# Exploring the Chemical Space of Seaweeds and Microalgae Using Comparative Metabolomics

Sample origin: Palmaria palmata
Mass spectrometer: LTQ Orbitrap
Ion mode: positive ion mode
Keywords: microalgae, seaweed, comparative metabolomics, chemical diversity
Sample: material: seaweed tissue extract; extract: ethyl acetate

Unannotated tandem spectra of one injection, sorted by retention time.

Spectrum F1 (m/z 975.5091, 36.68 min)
m/z	intensité
256.0674	22
329.0829	22
447.9166	24
637.1911	82
645.0018	27
665.1853	999
666.1885	205
696.2037	66
697.2111	204
697.2878	44
698.2158	32
915.4876	222
916.4894	82
943.5579	51

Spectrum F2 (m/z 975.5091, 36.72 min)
m/z	intensité
637.1912	72
638.1966	36
665.1854	999
666.1885	430
667.1873	38
696.2043	61
697.2114	244
697.2866	63
698.2148	82
915.4874	228
916.4903	147
917.4918	33
943.5583	56
944.5651	29

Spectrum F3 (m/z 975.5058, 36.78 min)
m/z	intensité
256.1043	17
637.1901	68
645.0142	32
665.1853	999
666.1894	209
696.2039	73
697.2114	211
697.2837	43
698.2167	23
802.5065	21
915.4872	229
916.4883	73
943.5577	64
947.5115	27

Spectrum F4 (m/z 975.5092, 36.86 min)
m/z	intensité
447.9280	24
637.1913	92
645.0118	35
665.1855	999
666.1887	227
696.2029	64
697.2114	201
697.2856	50
698.2159	35
915.4879	208
916.4929	89
943.5545	60
944.5613	27
947.5256	22

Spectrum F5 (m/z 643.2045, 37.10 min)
m/z	intensité
251.9692	67
256.0293	47
256.0935	46
256.1158	48
274.1078	47
386.7646	46
447.9464	50
472.9398	63
538.0977	60
539.1948	69
570.1804	55
611.1792	56
615.2094	999
616.2123	221

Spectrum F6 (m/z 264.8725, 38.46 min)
m/z	intensité
65.8849	53
81.9169	53
114.0449	54
164.8454	55
165.2165	54
199.0715	72
235.9287	55
246.8617	189
255.9894	53
256.1355	77
256.1463	96
256.1854	78
256.2250	70
264.8724	999

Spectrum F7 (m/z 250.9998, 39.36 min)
m/z	intensité
69.0268	38
79.9653	47
98.9842	668
107.9682	43
113.0395	38
128.0823	38
174.9922	999
179.9806	50
199.0865	62
245.8230	37
246.9938	39

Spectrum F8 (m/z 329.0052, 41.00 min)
m/z	intensité
98.9841	135
167.0787	14
174.9920	310
175.9947	26
176.9889	156
195.1225	35
226.2147	15
250.9997	575
252.0030	114
252.9967	999
256.1127	18
292.9136	15
300.8957	15
304.3303	14

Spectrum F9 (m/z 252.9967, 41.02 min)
m/z	intensité
55.9901	59
83.0604	69
98.9841	999
103.8676	53
115.9883	57
123.1572	53
174.9920	585
175.9970	63
176.9890	607
187.1856	56
199.0894	69
204.9567	54
219.1438	51
229.9707	65

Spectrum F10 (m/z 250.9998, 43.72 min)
m/z	intensité
70.0109	28
98.9842	802
116.9949	32
122.8662	25
122.9718	27
124.8291	25
155.1579	29
159.0638	32
174.9920	999
183.0610	33
204.1007	39

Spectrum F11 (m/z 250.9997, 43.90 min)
m/z	intensité
95.1305	24
98.9842	634
165.8601	23
174.8215	24
174.9920	999
199.0912	37
230.8418	29
235.2058	25
238.3014	29

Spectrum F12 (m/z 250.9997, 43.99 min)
m/z	intensité
57.0234	27
85.9648	23
98.9841	750
105.8866	32
116.8381	27
146.8443	24
146.9133	31
148.9129	26
169.1105	27
174.9920	999
181.0676	28
199.0874	43
206.1056	27
